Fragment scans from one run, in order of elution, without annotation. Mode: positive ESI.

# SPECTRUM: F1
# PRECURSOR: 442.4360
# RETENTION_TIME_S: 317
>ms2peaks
59.0632 (100)
99.0454 (7)
121.1012 (5)
195.0352 (6)
327.2863 (12)
384.3069 (6)
407.2528 (21)
442.4312 (50)

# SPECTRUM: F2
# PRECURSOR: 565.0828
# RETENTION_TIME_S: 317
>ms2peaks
116.9672 (4)
195.0365 (27)
268.9476 (5)
310.9964 (6)
329.0037 (11)
353.0413 (3)
371.0529 (100)
565.0877 (10)

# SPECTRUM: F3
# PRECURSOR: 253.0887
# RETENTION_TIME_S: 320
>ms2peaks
59.0632 (45)
88.9371 (3)
114.9528 (3)
116.9687 (70)
134.9785 (6)
152.9899 (3)
195.0367 (100)
253.0902 (11)

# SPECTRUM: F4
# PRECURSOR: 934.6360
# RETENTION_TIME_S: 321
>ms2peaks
415.1750 (7)
471.2366 (9)
527.2995 (16)
563.2289 (4)
581.2372 (9)
583.3654 (3)
619.2883 (4)
637.2990 (12)
639.4274 (3)
675.3492 (7)
693.3622 (19)
731.4115 (12)
749.4238 (28)
787.4769 (3)
805.4878 (9)
861.5462 (3)
899.6006 (2)
934.6362 (100)

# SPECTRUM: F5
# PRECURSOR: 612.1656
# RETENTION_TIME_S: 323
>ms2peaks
184.0741 (7)
207.0328 (16)
209.0060 (2)
223.0616 (28)
265.0199 (3)
266.9993 (12)
280.1438 (2)
281.0511 (100)
297.0823 (70)
299.0599 (15)
355.0678 (87)
371.0963 (7)
373.0766 (7)
457.0104 (6)
487.0522 (13)
595.1321 (20)
608.4621 (2)
612.1597 (60)

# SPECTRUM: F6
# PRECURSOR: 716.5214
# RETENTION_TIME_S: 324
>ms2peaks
184.0726 (3)
571.3619 (4)
572.3963 (2)
573.4829 (100)
575.5202 (4)
601.5259 (3)
631.4545 (6)
699.4855 (11)
716.5209 (27)

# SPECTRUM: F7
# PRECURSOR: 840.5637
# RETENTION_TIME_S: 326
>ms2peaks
339.2894 (11)
387.2881 (9)
563.5029 (100)
782.5688 (6)
823.5018 (2)
823.5415 (18)
840.5544 (32)

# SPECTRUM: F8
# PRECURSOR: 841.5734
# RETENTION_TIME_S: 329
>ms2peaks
264.2696 (6)
339.2905 (2)
534.5312 (3)
546.5208 (21)
548.5417 (3)
563.4932 (4)
564.5293 (35)
582.5367 (5)
726.5845 (100)
744.5950 (47)
806.5519 (2)
824.5525 (40)
841.5658 (14)

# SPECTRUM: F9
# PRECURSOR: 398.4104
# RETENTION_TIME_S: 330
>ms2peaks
59.0625 (100)
100.1137 (3)
303.9716 (2)
310.3034 (2)
340.3526 (2)
381.3621 (3)
381.3805 (3)
398.4071 (27)

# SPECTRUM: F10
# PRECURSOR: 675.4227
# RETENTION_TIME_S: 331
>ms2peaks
125.0036 (1)
184.0739 (11)
481.2648 (1)
657.5324 (2)
658.4663 (1)
675.4204 (100)

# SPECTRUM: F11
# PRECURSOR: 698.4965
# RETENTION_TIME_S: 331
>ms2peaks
119.0855 (13)
385.2983 (2)
519.3772 (3)
653.4365 (27)
653.4642 (4)
681.4301 (3)
681.5222 (2)
698.4977 (100)

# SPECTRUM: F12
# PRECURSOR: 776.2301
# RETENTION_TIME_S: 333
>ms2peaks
147.0651 (2)
207.0320 (3)
221.0840 (2)
223.0631 (8)
266.9993 (8)
281.0506 (23)
297.0818 (7)
341.0165 (22)
355.0688 (51)
371.1013 (49)
389.1116 (3)
415.0346 (4)
429.0876 (27)
445.1182 (27)
503.1058 (17)
519.1364 (6)
741.1910 (18)
776.2286 (100)

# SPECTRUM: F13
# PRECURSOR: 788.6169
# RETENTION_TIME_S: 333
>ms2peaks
184.0731 (19)
511.5005 (2)
527.5003 (2)
599.4879 (2)
601.5162 (6)
602.5178 (11)
603.5231 (77)
647.4794 (2)
706.5767 (2)
788.6065 (100)

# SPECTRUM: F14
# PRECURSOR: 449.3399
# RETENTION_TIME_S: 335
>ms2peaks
59.0627 (98)
116.9682 (20)
150.0305 (7)
170.9103 (7)
195.0381 (15)
212.9606 (18)
244.8230 (19)
253.0993 (6)
255.0016 (100)
255.1512 (6)
262.8359 (29)
286.8735 (9)
372.9839 (38)
388.9740 (21)
389.0934 (10)
430.9905 (11)
431.0223 (48)
431.3788 (7)

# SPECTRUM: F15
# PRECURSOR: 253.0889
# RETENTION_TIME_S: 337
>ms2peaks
59.0630 (42)
88.9379 (3)
114.9515 (3)
116.9681 (75)
134.9791 (7)
152.9902 (3)
195.0362 (100)
253.0890 (10)

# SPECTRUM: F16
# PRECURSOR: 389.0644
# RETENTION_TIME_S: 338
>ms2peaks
116.9682 (29)
134.9781 (5)
195.0361 (100)
371.0531 (19)
389.0641 (6)

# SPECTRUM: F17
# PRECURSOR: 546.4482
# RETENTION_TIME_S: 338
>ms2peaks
83.0861 (7)
100.1136 (55)
175.0242 (2)
239.2385 (4)
313.2763 (14)
426.9982 (2)
427.0273 (5)
449.3799 (1)
487.0168 (4)
511.3343 (3)
529.3964 (4)
546.4514 (100)

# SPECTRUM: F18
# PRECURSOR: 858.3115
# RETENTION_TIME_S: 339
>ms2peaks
100.1122 (21)
208.0003 (6)
577.5143 (100)
578.5198 (5)
578.5358 (4)
579.5263 (63)
580.4801 (5)
580.5272 (21)
581.4921 (3)
581.5167 (3)
581.5370 (28)
673.5165 (7)
711.4169 (7)
726.5408 (6)
726.5942 (6)
778.5789 (6)
800.5197 (8)
841.5386 (20)

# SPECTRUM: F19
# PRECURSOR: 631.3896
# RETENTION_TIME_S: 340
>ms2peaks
59.0633 (14)
104.1041 (3)
104.1171 (9)
195.0367 (52)
196.0379 (4)
217.0181 (100)
223.0629 (13)
224.0593 (8)
253.0903 (50)
373.0960 (6)
437.2431 (7)
437.3534 (18)
518.0103 (8)
518.0424 (8)
531.4037 (4)
571.3677 (4)
572.3503 (5)
572.3746 (50)

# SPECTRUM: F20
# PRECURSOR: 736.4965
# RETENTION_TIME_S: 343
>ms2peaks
184.0763 (9)
280.2707 (2)
285.2439 (3)
551.5025 (47)
556.5444 (3)
574.5674 (3)
595.4674 (96)
595.5392 (4)
637.3453 (4)
678.5141 (3)
736.4943 (100)

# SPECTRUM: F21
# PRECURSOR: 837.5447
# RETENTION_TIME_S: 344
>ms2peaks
577.5166 (100)
651.5308 (4)
652.5375 (49)
696.5097 (15)
737.6104 (3)
739.6130 (4)
752.5217 (3)
778.5877 (3)
778.6230 (2)
779.5439 (6)
837.5396 (63)

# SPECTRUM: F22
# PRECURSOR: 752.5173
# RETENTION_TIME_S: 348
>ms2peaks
146.9838 (2)
184.0770 (1)
418.9631 (1)
547.4507 (1)
547.4770 (3)
569.4506 (11)
653.4319 (1)
693.3909 (1)
693.4421 (13)
694.5186 (2)
694.5449 (2)
750.1815 (1)
752.5149 (100)

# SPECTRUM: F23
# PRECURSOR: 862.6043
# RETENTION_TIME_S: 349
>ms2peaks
184.0734 (11)
677.5497 (14)
804.5508 (100)

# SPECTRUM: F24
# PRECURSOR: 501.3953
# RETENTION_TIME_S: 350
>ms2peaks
77.0039 (4)
117.0370 (18)
195.0372 (6)
232.9823 (4)
307.1700 (5)
314.9805 (4)
314.9923 (7)
341.3029 (43)
397.0072 (25)
409.3412 (14)
409.3669 (3)
483.3852 (100)

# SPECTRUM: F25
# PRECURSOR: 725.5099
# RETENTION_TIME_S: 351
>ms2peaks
59.0634 (4)
116.9652 (2)
116.9744 (3)
176.9911 (2)
195.0362 (82)
269.2385 (3)
271.2454 (3)
287.2493 (6)
313.2693 (12)
421.2726 (4)
545.5040 (7)
599.5012 (50)
667.4673 (4)
707.5414 (6)
707.5881 (5)
725.5053 (100)

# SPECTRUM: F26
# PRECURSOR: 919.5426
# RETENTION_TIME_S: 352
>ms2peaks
116.9696 (4)
184.0780 (3)
195.0356 (75)
371.0548 (6)
389.0677 (6)
625.5139 (6)
627.5306 (14)
627.5567 (3)
628.5274 (7)
628.5439 (5)
725.4958 (4)
804.6188 (3)
822.6417 (4)
822.6558 (2)
919.5336 (100)

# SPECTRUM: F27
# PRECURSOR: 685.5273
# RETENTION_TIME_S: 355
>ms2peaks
59.0638 (4)
119.0842 (1)
184.0765 (1)
221.0817 (1)
281.0463 (1)
341.0131 (1)
420.3842 (2)
429.0896 (4)
430.0930 (4)
497.4166 (21)
609.4476 (1)
609.4680 (7)
627.4710 (5)
627.4968 (2)
668.4526 (8)
668.4860 (1)
685.5278 (100)

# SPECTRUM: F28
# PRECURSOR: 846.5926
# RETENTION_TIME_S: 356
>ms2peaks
59.0633 (3)
184.0736 (10)
185.0741 (1)
575.5024 (1)
603.5308 (6)
625.5177 (8)
647.4952 (7)
647.5180 (2)
661.6135 (37)
745.4660 (1)
749.6122 (1)
766.6071 (2)
788.4866 (1)
788.5199 (6)
788.6180 (40)
802.5312 (1)
829.5059 (4)
846.5973 (100)

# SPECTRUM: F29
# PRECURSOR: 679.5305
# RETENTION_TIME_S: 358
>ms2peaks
59.0629 (26)
176.0473 (2)
184.0758 (14)
185.0798 (7)
195.0346 (5)
662.5128 (4)
679.5234 (100)

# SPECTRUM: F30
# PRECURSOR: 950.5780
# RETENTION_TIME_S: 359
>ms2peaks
184.0736 (12)
756.5524 (100)
950.5815 (26)

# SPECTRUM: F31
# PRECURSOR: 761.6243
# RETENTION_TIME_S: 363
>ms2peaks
184.0736 (67)
185.0767 (8)
703.5726 (100)

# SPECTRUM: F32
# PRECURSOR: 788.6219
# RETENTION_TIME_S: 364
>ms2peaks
184.0733 (4)
603.5310 (100)
647.5012 (26)
788.6113 (6)

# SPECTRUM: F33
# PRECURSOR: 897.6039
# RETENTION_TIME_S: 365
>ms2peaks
184.0733 (20)
620.5785 (2)
637.5502 (5)
703.5711 (100)
782.6461 (5)
800.6447 (3)
897.6048 (19)

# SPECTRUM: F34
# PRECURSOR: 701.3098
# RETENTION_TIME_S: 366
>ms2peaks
184.0756 (100)
264.2783 (17)
521.5083 (26)
560.4636 (10)
581.5339 (20)

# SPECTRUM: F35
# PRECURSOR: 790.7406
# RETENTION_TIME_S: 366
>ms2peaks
184.0734 (2)
369.3522 (100)
386.3776 (2)
404.3891 (32)
591.5332 (2)
603.5343 (9)
604.5375 (11)
605.5426 (79)
649.5128 (5)

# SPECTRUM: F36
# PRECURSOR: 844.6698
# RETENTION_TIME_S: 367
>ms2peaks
184.0739 (13)
646.6243 (1)
659.5948 (8)
664.6241 (1)
682.6133 (1)
697.4568 (2)
701.5523 (1)
757.5468 (1)
764.6460 (1)
784.4843 (2)
785.4407 (1)
826.6063 (1)
826.6727 (2)
827.5905 (1)
827.6174 (1)
827.6850 (1)
841.9769 (1)
844.6740 (100)

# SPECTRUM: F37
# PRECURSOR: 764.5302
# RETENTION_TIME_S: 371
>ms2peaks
184.0737 (19)
337.2737 (5)
579.5316 (30)
623.5014 (78)
706.5363 (100)

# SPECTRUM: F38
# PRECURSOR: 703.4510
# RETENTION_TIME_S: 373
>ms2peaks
184.0737 (100)
577.5151 (9)
685.5648 (6)
703.4478 (32)

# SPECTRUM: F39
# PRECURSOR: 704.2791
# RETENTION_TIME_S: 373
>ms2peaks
184.0737 (100)
185.0775 (14)
282.2791 (6)
578.5228 (7)
686.5602 (3)

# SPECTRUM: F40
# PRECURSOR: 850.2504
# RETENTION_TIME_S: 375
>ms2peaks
207.0324 (1)
221.0846 (2)
223.0638 (5)
266.9994 (6)
281.0515 (13)
297.0832 (5)
341.0184 (15)
355.0704 (55)
371.1013 (41)
415.0370 (2)
429.0885 (22)
445.1195 (26)
503.1056 (8)
519.1400 (5)
577.1218 (4)
593.1595 (1)
815.2109 (22)
850.2495 (100)

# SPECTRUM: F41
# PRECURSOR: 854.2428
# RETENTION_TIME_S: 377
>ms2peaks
343.0225 (4)
355.0674 (7)
355.0865 (5)
356.0655 (15)
357.0661 (18)
371.1053 (4)
373.1033 (10)
431.0874 (6)
433.0666 (4)
447.1201 (11)
448.1125 (9)
449.1181 (5)
577.5261 (5)
594.5834 (4)
612.5844 (6)
739.6331 (6)
819.2101 (14)
854.2482 (100)

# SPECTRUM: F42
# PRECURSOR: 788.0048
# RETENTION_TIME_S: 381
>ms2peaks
184.0736 (27)
352.2759 (3)
579.5349 (23)
603.5324 (100)
729.6090 (11)
770.5805 (2)

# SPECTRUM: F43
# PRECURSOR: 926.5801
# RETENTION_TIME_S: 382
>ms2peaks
184.0732 (11)
732.5505 (100)
926.5787 (22)

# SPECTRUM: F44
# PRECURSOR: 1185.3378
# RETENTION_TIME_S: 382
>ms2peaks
605.5477 (75)
606.5504 (12)
790.5565 (100)
791.5593 (13)

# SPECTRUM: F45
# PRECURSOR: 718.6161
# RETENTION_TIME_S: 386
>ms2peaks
125.0002 (3)
184.0739 (100)
185.0768 (19)
575.5042 (3)
576.5060 (5)
577.5096 (38)
700.5822 (4)
716.2872 (2)

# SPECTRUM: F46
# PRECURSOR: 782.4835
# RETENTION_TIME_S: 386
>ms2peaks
86.0981 (3)
125.0004 (8)
184.0738 (100)
184.9633 (4)
496.3390 (5)
526.3282 (2)
780.0573 (16)

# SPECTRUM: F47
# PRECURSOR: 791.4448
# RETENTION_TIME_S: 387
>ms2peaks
604.6104 (2)
605.5493 (26)
606.5508 (100)
650.5213 (13)
733.5553 (4)

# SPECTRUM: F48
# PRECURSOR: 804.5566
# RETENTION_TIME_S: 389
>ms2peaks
184.0731 (2)
599.5035 (1)
605.5493 (39)
619.5627 (3)
621.4813 (13)
745.4706 (14)
746.5607 (1)
782.5630 (1)
804.5545 (100)

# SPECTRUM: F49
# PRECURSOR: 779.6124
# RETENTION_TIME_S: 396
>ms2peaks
184.0734 (23)
185.0753 (3)
263.2545 (2)
594.5509 (5)
599.5640 (5)
606.5485 (11)
625.4962 (3)
625.5294 (3)
638.5184 (49)
720.5537 (8)
721.5556 (100)
744.6214 (2)
758.5625 (3)
759.5836 (5)
761.5898 (2)
761.6167 (4)
766.5780 (2)

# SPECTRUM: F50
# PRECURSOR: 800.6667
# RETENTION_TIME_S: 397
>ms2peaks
252.2694 (3)
264.2686 (15)
590.5879 (6)
601.5194 (12)
602.5859 (32)
604.6002 (3)
620.5953 (38)
638.6133 (3)
742.5372 (10)
782.6500 (100)
800.6579 (35)

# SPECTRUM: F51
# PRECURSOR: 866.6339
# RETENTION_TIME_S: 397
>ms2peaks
184.0735 (10)
681.5776 (14)
808.5824 (100)

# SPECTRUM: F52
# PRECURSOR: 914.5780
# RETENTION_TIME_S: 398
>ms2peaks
184.0736 (4)
264.2683 (3)
602.5844 (14)
620.5933 (18)
638.6038 (3)
720.5513 (34)
746.5638 (2)
782.6471 (100)
800.6589 (39)
862.6073 (4)
880.6102 (52)
897.6399 (4)
914.5806 (11)

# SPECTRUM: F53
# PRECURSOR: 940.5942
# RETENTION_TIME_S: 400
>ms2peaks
184.0739 (10)
746.5704 (100)
808.6671 (6)
826.6770 (3)
906.6241 (2)
940.5955 (30)

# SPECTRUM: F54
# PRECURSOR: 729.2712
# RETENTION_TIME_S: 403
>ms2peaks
124.9994 (13)
184.0678 (16)
184.0798 (32)
184.0956 (27)
264.2684 (67)
265.2741 (51)
339.2923 (58)
499.4150 (18)
507.3073 (27)
548.5475 (28)
549.5361 (56)
567.5523 (66)
710.5955 (11)
711.5875 (100)

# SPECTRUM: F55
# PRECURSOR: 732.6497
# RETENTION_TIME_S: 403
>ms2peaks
86.0977 (2)
125.0003 (5)
184.0738 (100)
185.0768 (31)
714.5955 (8)
730.2599 (5)

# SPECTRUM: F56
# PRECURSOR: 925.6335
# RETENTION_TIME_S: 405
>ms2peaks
184.0736 (18)
355.0696 (6)
356.0705 (4)
371.1015 (4)
372.1013 (3)
429.0878 (3)
430.0886 (3)
445.1182 (2)
446.1200 (2)
613.6096 (2)
631.6204 (8)
731.6044 (100)
793.6732 (43)
811.6840 (16)
890.2297 (4)
891.6381 (32)
908.6542 (2)
925.6329 (17)

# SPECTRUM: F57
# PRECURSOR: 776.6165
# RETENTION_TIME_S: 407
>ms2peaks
184.0734 (22)
340.2924 (3)
385.2731 (9)
386.2778 (18)
387.2786 (12)
390.2757 (5)
391.2788 (7)
392.2826 (4)
591.5677 (55)
635.5333 (22)
718.5720 (100)

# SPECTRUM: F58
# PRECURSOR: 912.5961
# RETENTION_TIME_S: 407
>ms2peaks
184.0729 (12)
718.5726 (100)
832.6646 (6)
912.5962 (29)

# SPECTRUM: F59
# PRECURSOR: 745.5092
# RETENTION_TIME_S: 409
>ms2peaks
184.0737 (59)
185.0789 (7)
252.2712 (3)
264.2693 (34)
282.2785 (3)
530.5307 (15)
532.5468 (2)
546.5230 (3)
547.5291 (4)
548.5381 (45)
565.5343 (6)
566.5517 (5)
697.4829 (3)
710.5944 (100)
727.5904 (20)
728.6021 (63)
734.5687 (24)
745.4984 (3)

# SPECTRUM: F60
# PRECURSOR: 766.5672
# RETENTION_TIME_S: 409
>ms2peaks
184.0733 (14)
339.2921 (1)
478.3301 (1)
504.3448 (1)
551.5043 (1)
625.5153 (23)
638.4348 (1)
707.5045 (3)
760.5889 (1)
766.5676 (100)

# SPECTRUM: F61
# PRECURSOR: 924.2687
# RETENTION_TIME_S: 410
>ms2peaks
267.0011 (2)
281.0525 (6)
297.0847 (2)
341.0178 (8)
355.0704 (24)
371.1021 (23)
429.0884 (18)
445.1198 (14)
503.1056 (3)
519.1392 (3)
612.6090 (3)
630.6158 (8)
648.6406 (2)
792.6678 (56)
810.6799 (18)
889.2327 (11)
890.6346 (40)
924.2636 (100)

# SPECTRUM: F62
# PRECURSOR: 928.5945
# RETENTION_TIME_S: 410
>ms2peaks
184.0736 (10)
734.5677 (100)
796.6638 (7)
814.6782 (5)
894.6382 (6)
928.5964 (25)

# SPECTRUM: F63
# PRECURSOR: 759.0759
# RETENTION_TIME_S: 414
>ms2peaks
184.0733 (100)
185.0786 (13)
264.2681 (8)
560.5392 (10)
561.5323 (5)
577.5195 (7)
578.5522 (15)
579.5365 (5)
734.5670 (10)
734.6208 (4)
735.5696 (25)
740.6013 (29)
741.6040 (11)
741.6219 (4)
755.6196 (5)
756.5531 (21)
756.5918 (4)
757.5617 (16)

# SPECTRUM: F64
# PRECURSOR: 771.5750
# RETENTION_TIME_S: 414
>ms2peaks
146.9818 (3)
184.0724 (26)
262.2544 (4)
263.2555 (2)
504.3394 (2)
572.5390 (2)
573.5424 (8)
577.5164 (3)
591.5552 (9)
599.4961 (11)
630.5483 (8)
723.4901 (16)
736.6086 (3)
753.6032 (36)
760.5825 (100)
761.5850 (7)
762.5833 (3)
763.5824 (3)

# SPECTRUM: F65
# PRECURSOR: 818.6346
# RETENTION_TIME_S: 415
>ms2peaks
184.0737 (9)
633.5782 (100)
760.5823 (59)

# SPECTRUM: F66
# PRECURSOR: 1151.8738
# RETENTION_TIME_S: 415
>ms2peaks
184.0726 (8)
599.4970 (4)
723.4912 (7)
760.5817 (76)
761.5846 (39)
762.5950 (4)
782.5606 (100)
783.5680 (44)
784.5709 (2)
1151.8647 (40)

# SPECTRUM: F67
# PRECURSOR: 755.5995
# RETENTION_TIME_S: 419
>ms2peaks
262.2535 (20)
263.2572 (14)
545.5513 (3)
557.5471 (11)
574.5535 (7)
575.5596 (38)
593.5709 (6)
696.5281 (2)
737.6108 (100)

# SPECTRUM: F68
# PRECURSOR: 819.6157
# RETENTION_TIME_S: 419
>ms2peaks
184.0742 (11)
633.5810 (12)
634.5835 (100)
678.5532 (3)
760.5818 (7)
761.5863 (78)

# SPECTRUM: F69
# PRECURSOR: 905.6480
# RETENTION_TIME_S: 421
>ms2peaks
264.2740 (5)
278.2862 (4)
626.6626 (5)
627.5417 (6)
627.6318 (7)
628.5429 (23)
633.5777 (49)
644.6296 (6)
645.6358 (21)
760.5812 (7)
807.6864 (100)
818.5616 (9)
818.5911 (21)
825.7006 (27)
845.4672 (3)
845.5046 (4)
845.5678 (8)
888.6150 (8)

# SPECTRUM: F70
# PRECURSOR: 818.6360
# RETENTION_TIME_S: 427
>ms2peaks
184.0742 (14)
633.5801 (45)
760.5812 (100)

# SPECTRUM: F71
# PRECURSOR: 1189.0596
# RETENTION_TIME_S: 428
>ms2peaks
289.1516 (8)
760.5892 (10)
937.1091 (6)
993.6487 (7)
1050.1932 (9)
1087.3395 (7)
1087.6769 (8)
1120.3595 (31)
1120.6932 (32)
1123.7231 (8)
1139.3611 (6)
1139.7002 (7)
1173.2600 (12)
1173.7582 (6)
1177.7129 (9)
1178.0475 (8)
1183.3870 (100)
1183.7196 (93)

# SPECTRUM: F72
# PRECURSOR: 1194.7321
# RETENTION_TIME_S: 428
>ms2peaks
289.1511 (8)
937.1083 (7)
993.6497 (7)
1050.1907 (8)
1087.3363 (7)
1087.6729 (8)
1120.3596 (32)
1120.6960 (33)
1123.7229 (7)
1139.3717 (7)
1173.2662 (9)
1177.7146 (10)
1178.0454 (10)
1183.3860 (97)
1183.7203 (100)
1184.0548 (8)
1189.0629 (12)
1189.3942 (10)

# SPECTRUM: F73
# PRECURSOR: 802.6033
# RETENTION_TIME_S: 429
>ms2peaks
59.0635 (5)
184.0740 (16)
339.2889 (16)
366.3381 (6)
390.2785 (41)
413.3058 (86)
415.3224 (6)
536.3094 (7)
603.5369 (59)
605.5658 (7)
622.6016 (5)
640.6319 (7)
661.5558 (34)
687.6287 (5)
726.6177 (16)
744.5782 (100)
767.6293 (23)
785.6341 (14)

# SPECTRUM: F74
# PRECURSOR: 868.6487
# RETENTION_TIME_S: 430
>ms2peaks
184.0738 (11)
683.5952 (19)
810.5999 (100)

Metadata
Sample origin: Mus musculus
Time: 36 weeks of age
Material: sciatic nerve
Strain: BKS (C57BLKS/J)
Method: QTOF positive mode
Genotype: wild type
Treatment: control diet
Study: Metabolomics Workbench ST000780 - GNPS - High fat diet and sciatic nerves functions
